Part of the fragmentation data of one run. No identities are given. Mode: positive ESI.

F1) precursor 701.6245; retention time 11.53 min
m/z|height [%]
108.0169|26
336.3156|100
337.3183|23
382.3048|7
400.3164|70
401.3208|18
402.3153|6

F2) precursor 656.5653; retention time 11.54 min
m/z|height [%]
108.0167|32
318.3058|4
336.3150|100
337.3200|23
338.3185|3
382.3050|3
400.3177|29
401.3215|10
653.5519|8
654.5504|8

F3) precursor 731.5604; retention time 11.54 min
m/z|height [%]
74.0601|5
147.0908|7
149.1055|6
161.1071|7
175.1260|4
203.1596|3
336.3122|5
349.1893|100
350.1929|22
359.2825|5
381.3398|4
383.3051|4
383.3523|5
400.3165|9
428.3686|19
429.3678|4
479.3495|5
603.4557|5
664.5320|5
665.5125|6
728.5991|6
729.6044|20
731.5603|85

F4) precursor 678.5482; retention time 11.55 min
m/z|height [%]
136.0466|2
220.1486|2
358.2981|15
359.3023|4
360.3125|2
422.2998|38
423.3029|10
424.3007|3
614.5486|31
615.5513|14
616.5543|2
678.5473|100

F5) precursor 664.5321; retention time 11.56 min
m/z|height [%]
123.0379|1
136.0472|3
344.2815|14
345.2866|4
346.2981|3
362.2934|1
408.2826|30
409.2872|8
410.2804|2
600.5310|38
601.5339|16
602.5392|3
649.5090|1
661.5352|1
662.5269|1
664.5320|100

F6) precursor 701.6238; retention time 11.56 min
m/z|height [%]
108.0168|26
336.3145|100
337.3185|26
382.3059|9
400.3162|69
401.3201|22
402.3186|6

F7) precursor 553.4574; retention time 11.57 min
m/z|height [%]
131.0574|3
243.0093|2
251.1091|3
263.1065|3
269.1735|6
269.2124|2
270.1737|4
296.3182|7
297.3174|2
298.3294|3
534.6030|2
550.6268|53
551.2550|2
551.3477|2
551.6301|28
553.4547|100

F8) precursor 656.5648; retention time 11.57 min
m/z|height [%]
108.0171|24
336.3141|100
337.3161|25
382.3040|5
400.3183|28
401.3191|9
601.4412|3
653.5495|18
654.5586|22

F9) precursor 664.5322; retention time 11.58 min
m/z|height [%]
123.0363|1
136.0457|5
344.2829|19
345.2863|5
346.2956|5
408.2832|45
409.2876|10
410.2845|2
598.5179|2
599.5088|1
600.5322|38
601.5336|16
602.5364|3
649.5134|2
661.5382|2
662.5201|3
664.5328|100

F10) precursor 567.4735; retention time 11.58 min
m/z|height [%]
95.0545|2
109.0700|1
121.0730|1
139.0857|1
145.0729|2
149.0760|2
149.1047|2
203.1187|1
203.1573|1
236.1174|1
249.0974|2
251.0675|1
253.0862|1
264.2176|16
265.2198|2
282.2640|4
284.2833|1
285.2053|1
285.2887|1
292.2501|2
309.2208|1
309.2770|7
310.2901|2
311.2221|13
311.3032|1
520.4690|5
521.4715|4
564.4357|1
564.5128|1
564.5454|1
564.6079|9
565.3353|3
565.4551|28
565.5270|13
565.6383|3
567.4721|100

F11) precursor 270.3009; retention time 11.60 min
m/z|height [%]
119.0585|3
142.1308|3
186.1999|35
187.2018|3
226.2344|23
227.2382|6
230.1195|4
254.2362|2
268.2477|3
270.2999|100

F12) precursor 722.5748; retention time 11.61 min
m/z|height [%]
104.0753|1
307.2487|1
308.2536|1
341.2011|1
374.2929|15
375.2997|4
376.3045|2
423.2690|1
438.2940|27
439.2954|7
440.2987|2
466.2875|1
587.5329|1
642.5845|1
658.5751|26
659.5782|11
660.5833|4
685.4387|3
719.5856|3
720.5687|3
722.5750|100

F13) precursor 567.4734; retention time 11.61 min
m/z|height [%]
121.0704|2
133.0733|2
173.1105|2
177.1497|2
181.0603|2
233.1311|2
237.0927|2
264.2160|15
264.2537|3
265.2214|4
275.2393|2
282.2672|6
283.1840|2
284.2787|5
285.2045|3
309.2077|4
309.2762|8
310.2883|2
311.2193|9
311.2843|4
312.2813|2
313.2397|4
314.2709|2
520.4688|7
522.4763|2
550.5584|2
564.4324|3
564.4992|4
564.5417|2
564.6058|6
565.4572|50
565.5270|18
565.6165|4
567.4720|100

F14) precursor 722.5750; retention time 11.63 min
m/z|height [%]
152.0434|1
307.2473|1
374.2950|14
375.2971|4
376.3083|2
438.2949|27
439.2981|8
440.2985|2
463.3481|1
501.4614|1
587.5385|1
642.5820|1
658.5751|23
659.5795|10
660.5834|3
685.4354|1
719.5809|2
720.5586|2
722.5752|100

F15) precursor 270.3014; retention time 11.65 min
m/z|height [%]
100.0786|3
102.0972|5
158.1651|2
184.1817|3
186.2003|24
187.2029|4
226.2360|22
227.2370|5
270.3009|100

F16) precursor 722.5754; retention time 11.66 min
m/z|height [%]
152.0412|1
166.0603|1
307.2482|1
374.2942|16
375.2973|3
438.2941|30
439.2985|9
440.2972|2
658.5754|24
659.5797|11
660.5826|3
685.4361|1
719.5795|2
720.5654|1
722.5752|100

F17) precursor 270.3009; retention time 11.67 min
m/z|height [%]
85.0662|3
97.0699|5
102.0974|3
184.1828|3
186.1991|32
187.2042|3
226.2353|19
227.2383|6
256.2477|2
268.2484|4
270.3002|100

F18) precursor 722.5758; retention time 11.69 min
m/z|height [%]
152.0438|2
307.2479|1
374.2944|13
375.2997|5
376.3050|2
438.2956|30
439.2989|8
440.3013|2
501.4679|1
642.5826|1
658.5753|23
659.5800|11
660.5796|2
685.4409|1
719.5857|1
722.5748|100

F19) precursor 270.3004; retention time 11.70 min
m/z|height [%]
83.0549|2
102.0975|3
153.1383|3
183.0968|2
184.1828|6
186.2012|53
187.2024|9
226.2361|22
227.2398|4
254.2337|3
268.2502|5
270.3003|100

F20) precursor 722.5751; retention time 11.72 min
m/z|height [%]
307.2501|2
358.3003|1
374.2941|13
375.2993|3
376.3058|2
423.2635|1
438.2954|30
439.2994|10
440.3025|3
501.4550|1
587.5209|1
658.5760|25
659.5777|10
660.5903|3
685.4388|3
707.5493|1
719.5252|1
719.5786|2
720.5732|2
722.5746|100

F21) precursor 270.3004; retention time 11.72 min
m/z|height [%]
93.0377|3
95.0515|2
97.0693|3
100.0812|2
102.0969|3
114.0950|2
124.0591|2
128.1143|3
186.1995|29
187.2020|7
226.2342|10
227.2361|5
254.2306|3
268.2434|2
270.3011|100

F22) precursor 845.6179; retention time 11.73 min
m/z|height [%]
159.0536|2
159.0954|1
189.0711|2
207.0803|2
224.1811|2
233.0585|2
261.0526|1
279.0704|13
280.0786|2
297.0861|7
305.1619|2
383.2084|1
645.4399|2
673.4673|2
674.4709|2
733.4926|3
741.5974|2
785.5925|8
786.6130|2
787.5938|2
842.6576|8
843.6695|7
845.6140|100

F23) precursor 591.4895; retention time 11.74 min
m/z|height [%]
107.0555|2
112.0807|1
131.0592|2
133.0758|1
169.0757|1
187.1287|2
197.1107|2
199.1253|2
221.0975|2
253.1770|1
262.2401|1
275.2426|1
290.2321|3
292.2507|3
307.1927|2
320.2310|16
321.2325|2
333.2248|3
335.1889|9
335.2441|29
335.2944|3
336.1900|4
336.2499|8
337.2044|2
337.2478|2
337.3026|1
338.2385|3
347.2508|1
363.2771|10
364.2771|3
588.4464|2
588.5580|5
589.3766|1
589.4249|3
589.5073|5
591.4890|100

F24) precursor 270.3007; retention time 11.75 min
m/z|height [%]
135.0913|3
184.1845|3
186.1991|24
187.1982|2
226.2369|19
227.2352|4
268.2516|3
268.2921|2
270.2999|100

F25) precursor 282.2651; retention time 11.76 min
m/z|height [%]
83.0486|8
114.0961|6
115.9361|10
128.1122|6
211.1277|7
240.2144|6
240.2513|100
241.2552|13
280.0804|7
282.2644|30

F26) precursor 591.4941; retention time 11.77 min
m/z|height [%]
157.0794|1
257.2348|1
290.2365|2
307.1875|2
320.2274|15
321.2294|3
335.1865|7
335.2445|41
336.1913|2
336.2499|9
337.2020|2
337.2439|2
338.2368|1
363.2765|11
364.2796|2
588.4754|1
588.5531|5
589.4050|2
589.5058|2
589.5481|2
591.4935|100

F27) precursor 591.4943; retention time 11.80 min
m/z|height [%]
290.2371|2
320.2287|7
321.2329|2
335.1856|5
335.2451|53
336.1890|2
336.2481|11
363.2780|7
364.2810|2
588.5522|2
589.4705|2
591.4945|100

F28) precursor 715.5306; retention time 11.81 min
m/z|height [%]
83.0517|6
108.0163|4
119.0578|4
147.0953|6
175.0860|4
215.1569|4
307.1440|13
335.1721|69
336.1764|11
349.2701|4
359.2772|5
369.3431|4
416.3178|4
428.3687|16
429.3715|5
431.2501|81
432.2498|15
461.3542|4
573.9075|4
697.5810|4
712.4688|5
712.5661|6
712.6528|4
713.5639|15
713.6456|10
715.5284|100

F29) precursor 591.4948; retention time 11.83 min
m/z|height [%]
320.2278|3
335.1902|2
335.2451|48
336.2491|9
363.2783|2
588.5543|3
591.4938|100

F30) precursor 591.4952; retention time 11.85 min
m/z|height [%]
320.2299|3
335.2449|54
336.2475|13
588.5460|2
589.5404|2
591.4947|100

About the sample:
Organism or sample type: Sarcophyton glaucum
Acquired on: maXis
Preparation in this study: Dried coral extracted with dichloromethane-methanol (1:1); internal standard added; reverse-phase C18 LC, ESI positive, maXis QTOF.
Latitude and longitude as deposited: 7.27 N, 134.53 E
Material: soft coral tissue, dried
Extract: dichloromethane-methanol (1:1)
Method: C18 reverse phase, ESI positive, maXis
Genotype: clade F
Title: Sarcophyton coral samples from Palau
Repository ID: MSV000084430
